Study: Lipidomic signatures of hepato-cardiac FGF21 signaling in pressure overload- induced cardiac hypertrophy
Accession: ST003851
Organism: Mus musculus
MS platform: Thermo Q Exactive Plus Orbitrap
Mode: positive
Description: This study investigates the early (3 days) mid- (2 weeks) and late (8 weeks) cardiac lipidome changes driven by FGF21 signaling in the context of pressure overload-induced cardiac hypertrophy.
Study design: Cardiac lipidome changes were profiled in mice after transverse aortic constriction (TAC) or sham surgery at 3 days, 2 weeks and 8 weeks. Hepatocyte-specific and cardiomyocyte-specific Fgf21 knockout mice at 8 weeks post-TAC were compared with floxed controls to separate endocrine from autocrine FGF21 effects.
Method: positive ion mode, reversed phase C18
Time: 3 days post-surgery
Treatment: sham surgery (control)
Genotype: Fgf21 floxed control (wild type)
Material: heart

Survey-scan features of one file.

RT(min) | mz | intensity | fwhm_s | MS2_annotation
16.12 | 601.5186 | 8.2e6 | 8 |
16.12 | 930.8475 | 5.0e6 | 6 | C59H112NO6+
16.12 | 575.5028 | 5.0e6 | 6 | C37H68O5 [M+H-H2O]+
16.12 | 916.8102 | 4.3e6 | 6 |
16.12 | 903.7892 | 3.8e6 | 12 |
16.12 | 942.8248 | 3.6e6 | 8 |
16.12 | 905.7559 | 3.6e6 | 8 |
16.12 | 957.8664 | 2.8e6 | 8 |
16.12 | 879.7405 | 2.6e6 | 8 |
16.12 | 186.0578 | 2.3e6 | 6 |
16.12 | 958.8526 | 2.3e6 | 6 |
16.15 | 926.8138 | 1.5e8 | 8 |
16.15 | 996.8939 | 1.1e7 | 8 |
16.15 | 968.8631 | 9.5e6 | 8 |
16.15 | 1010.9097 | 6.0e6 | 8 |
16.15 | 950.7925 | 5.6e6 | 10 |
16.15 | 931.7718 | 2.1e6 | 10 |
16.19 | 950.8124 | 1.1e8 | 8 |
16.19 | 924.7998 | 9.5e7 | 8 | TG 56:6, C59H102O6 [M+NH4]+
16.19 | 1002.8473 | 1.2e7 | 8 | TG 62:9, C65H108O6 [M+NH4]+
16.19 | 992.8633 | 8.6e6 | 8 |
16.19 | 994.8784 | 8.2e6 | 11 |
16.19 | 1020.8945 | 7.6e6 | 10 |
16.19 | 966.8472 | 6.8e6 | 8 |
16.19 | 1034.9101 | 5.2e6 | 8 |
16.19 | 1008.8939 | 4.0e6 | 8 |
16.19 | 977.8098 | 3.8e6 | 8 |
16.19 | 1002.8221 | 1.9e6 | 8 |
16.22 | 836.7706 | 8.8e6 | 8 | TG 49:1, C52H98O6 [M+NH4]+
16.22 | 953.8118 | 3.4e6 | 11 |
16.22 | 810.7552 | 3.0e6 | 8 |
16.22 | 1028.8630 | 2.0e6 | 13 | C67H114NO6+
16.26 | 888.8005 | 3.7e7 | 9 | TG 53:3, C56H102O6 [M+NH4]+
16.26 | 978.8458 | 2.7e7 | 10 | TG 60:7, C63H108O6 [M+NH4]+
16.26 | 914.8171 | 2.0e7 | 9 |
16.26 | 862.7861 | 1.9e7 | 6 | TG 51:2, C54H100O6 [M+NH4]+
16.26 | 1048.9251 | 2.6e6 | 10 |
16.29 | 908.8069 | 8.0e6 | 6 |
16.29 | 1005.8660 | 6.7e6 | 8 |
16.29 | 1022.9087 | 4.3e6 | 13 |
